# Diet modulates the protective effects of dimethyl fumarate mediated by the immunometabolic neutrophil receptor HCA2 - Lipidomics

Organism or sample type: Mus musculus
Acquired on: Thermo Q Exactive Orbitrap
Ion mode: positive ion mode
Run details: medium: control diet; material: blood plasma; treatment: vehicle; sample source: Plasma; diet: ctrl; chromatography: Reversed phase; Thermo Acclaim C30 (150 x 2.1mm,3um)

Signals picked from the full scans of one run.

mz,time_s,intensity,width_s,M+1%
1000.7688,1002,3.7e5,17,74
655.5638,1002,3.0e5,9,-
932.7896,1002,2.4e5,19,52
636.6277,1002,2.3e5,24,-
604.6015,1004,7.0e6,10,45
622.6121,1004,3.2e6,10,46
1459.2853,1004,3.0e6,8,104
1041.6433,1004,2.1e6,19,55
810.6373,1004,1.9e6,10,47
818.6624,1004,1.5e6,15,50
1109.6311,1004,1.2e6,19,60
919.6871,1004,1.0e6,17,38
586.5905,1004,8.9e5,10,44
772.6574,1004,8.0e5,26,64
1055.6591,1004,6.5e5,17,61
1492.3137,1004,6.5e5,8,-
963.6263,1004,5.8e5,17,49
987.6723,1004,5.1e5,17,59
1123.6492,1004,5.0e5,19,55
1313.0125,1004,3.6e5,10,183
832.6178,1004,3.6e5,10,-
940.1654,1004,3.6e5,10,69
669.6176,1004,3.4e5,12,-
1245.6047,1004,3.4e5,23,65
1381.5036,1004,2.9e5,10,139
1126.6201,1004,2.4e5,22,-
671.5579,1004,2.4e5,15,-
794.6397,1004,2.3e5,15,49
1118.8125,1004,2.3e5,8,-
1652.3717,1007,5.6e6,10,100
973.6558,1007,3.2e6,17,54
1630.3901,1007,1.7e6,10,104
912.7666,1007,1.6e6,16,54
853.6523,1007,1.2e6,10,53
838.1821,1007,1.2e6,10,21
922.6582,1007,1.2e6,15,50
1245.0261,1007,1.1e6,10,161
1444.2390,1007,9.4e5,9,95
1732.4104,1007,9.1e5,13,101
1024.7708,1007,8.6e5,13,77
778.6072,1007,8.6e5,15,41
1279.0208,1007,8.6e5,10,118
895.6386,1007,8.5e5,17,57
797.6899,1007,5.8e5,16,-
1720.3563,1007,5.8e5,10,116
872.1759,1007,5.4e5,10,-
1251.1510,1007,5.2e5,15,-
906.1706,1007,4.7e5,13,-
1347.5102,1007,4.5e5,10,90
990.6466,1007,4.4e5,17,56
866.6576,1007,3.9e5,17,61
874.7478,1007,3.3e5,13,67
842.6555,1007,2.9e5,15,-
1058.6305,1007,2.9e5,19,-
899.6485,1007,2.9e5,9,-
840.6433,1007,2.7e5,15,46
1099.6021,1007,2.7e5,19,75
915.6239,1007,2.6e5,13,-
1191.6341,1007,2.6e5,21,70
1288.0149,1007,2.5e5,10,-
974.1569,1007,2.4e5,13,-
1415.4981,1007,2.3e5,10,-
929.6379,1007,2.3e5,11,-
828.6823,1010,4.3e6,20,52
629.5469,1010,3.9e6,11,49
877.7260,1010,2.2e6,16,61
624.5917,1010,9.4e5,15,-
589.5539,1010,8.6e5,11,35
1177.6189,1010,8.0e5,19,45
607.5646,1010,3.8e5,13,39
1031.6132,1010,3.3e5,19,70
937.6055,1010,2.7e5,13,60
649.5731,1010,2.3e5,10,-
1259.6192,1010,2.2e5,27,51
917.7192,1013,5.1e6,19,61
844.6775,1013,1.4e6,27,62
850.6661,1013,9.9e5,32,-
998.7557,1013,7.0e5,11,73
933.6933,1013,4.3e5,19,72
1649.3718,1015,1.1e6,14,105
954.7864,1015,5.8e5,14,50
953.7931,1015,2.7e5,14,-
794.6870,1017,7.3e6,10,53
812.6983,1017,6.0e6,10,50
632.6337,1017,3.6e6,12,44
786.6373,1017,1.4e6,12,44
614.6232,1017,4.7e5,10,56
902.6642,1017,3.9e5,10,50
645.6195,1017,3.1e5,12,-
808.6204,1017,2.9e5,10,-
1038.6426,1017,2.4e5,7,-
920.3120,1018,8.1e6,10,92
865.6882,1018,5.6e5,14,57
880.7123,1018,4.1e5,31,54
753.5795,1018,2.8e5,9,56
909.6570,1018,2.2e5,10,59
670.6115,1021,1.7e6,10,43
630.6187,1021,6.8e5,12,54
648.6301,1021,3.7e5,10,53
672.6269,1022,2.3e6,10,43
650.6450,1022,1.6e6,10,48
916.6761,1022,2.6e5,13,57
894.6946,1024,2.4e6,16,60
1000.7756,1026,8.3e5,11,62
599.5385,1027,5.4e5,11,42
646.6123,1030,1.9e6,10,45
624.6301,1030,1.3e6,10,48
891.7051,1030,1.0e6,32,57
606.6194,1030,3.2e5,10,45
1055.3009,1030,3.0e5,8,104
1054.2997,1030,2.7e5,10,-
812.6555,1030,2.7e5,13,41
684.6281,1033,8.6e5,12,45
644.6355,1033,3.5e5,12,47
701.5489,1035,3.6e5,13,50
915.7067,1037,2.6e6,13,60
910.7518,1037,1.4e6,13,62
931.6801,1037,2.6e5,12,61
952.7738,1037,2.4e5,13,54
769.6119,1037,2.4e5,11,58
747.6302,1037,2.4e5,8,60
870.6961,1039,4.0e6,18,55
818.7196,1039,1.1e6,18,26
892.6769,1039,3.6e5,15,61
655.5646,1039,2.8e5,12,40
840.7051,1039,2.3e5,14,-
986.7588,1040,4.0e5,13,65
976.7752,1040,3.9e5,11,61
733.6142,1040,3.7e5,10,58
1008.7406,1040,2.4e5,11,74
751.6245,1040,2.4e5,10,58
773.6033,1040,2.2e5,10,52
690.6377,1042,2.2e6,11,46
668.6556,1042,1.9e6,11,46
618.6188,1044,7.5e6,8,45
636.6295,1044,3.6e6,10,45
1294.2342,1044,1.1e6,8,90
600.6082,1044,8.2e5,10,45
674.5849,1044,4.0e5,10,49
930.7203,1044,3.9e5,10,65
935.6733,1044,3.1e5,10,88
1326.2614,1044,2.4e5,8,102
705.5801,1045,5.7e5,11,49
867.7050,1045,4.7e5,55,57
939.7643,1045,2.3e5,10,71
599.5042,1047,2.6e5,38,-
829.7171,1050,7.4e6,18,54
851.6991,1050,1.6e6,16,51
912.7670,1050,9.0e5,18,-
919.6872,1050,4.5e5,17,55
848.6962,1053,7.5e5,12,49
943.6800,1055,3.0e5,13,60
858.6907,1055,2.2e5,21,57
1176.8590,1057,4.5e5,13,80
938.7248,1057,2.8e5,12,47
814.6699,1057,2.3e5,8,-
893.7212,1058,4.5e6,16,60
919.7364,1058,4.1e6,16,65
689.5697,1058,2.3e6,11,42
879.7444,1058,1.6e6,16,59
684.6140,1058,1.4e6,11,48
634.6499,1058,8.7e5,11,45
889.7700,1058,6.7e5,16,-
915.7859,1058,6.5e5,16,-
647.5592,1058,6.4e5,11,42
656.6321,1058,5.0e5,11,38
467.4097,1058,3.9e5,8,31
962.7571,1058,3.7e5,11,78
904.7161,1058,3.6e5,20,65
935.7095,1058,3.1e5,16,60
909.6964,1058,2.9e5,18,67
993.6965,1058,2.9e5,8,76
705.5440,1058,2.3e5,8,37
597.4881,1058,2.3e5,16,45
988.7771,1058,2.3e5,16,76
988.7387,1058,2.2e5,7,57
994.3315,1061,2.0e6,11,96
937.6860,1061,2.3e5,14,55
715.5853,1062,1.2e6,11,50
710.6299,1062,7.7e5,13,49
932.7353,1062,2.4e5,16,53
853.7295,1063,1.7e6,16,58
888.7667,1063,1.1e6,16,-
906.7199,1063,9.9e5,13,56
628.3747,1063,8.4e5,10,44
911.6732,1063,8.1e5,13,72
965.8102,1063,2.9e5,13,64
836.6479,1063,2.6e5,13,37
913.7493,1063,2.4e5,13,-
930.7886,1063,2.2e5,15,-
960.7846,1065,3.1e5,8,52
631.5639,1067,2.4e6,11,44
660.6268,1067,1.9e6,11,46
605.5481,1067,1.7e6,11,38
638.6448,1067,1.4e6,11,46
608.6342,1067,6.2e5,9,46
823.6411,1067,5.9e5,11,51
788.6535,1067,4.8e5,17,51
1129.3185,1067,4.3e5,9,85
1128.3178,1067,3.7e5,9,-
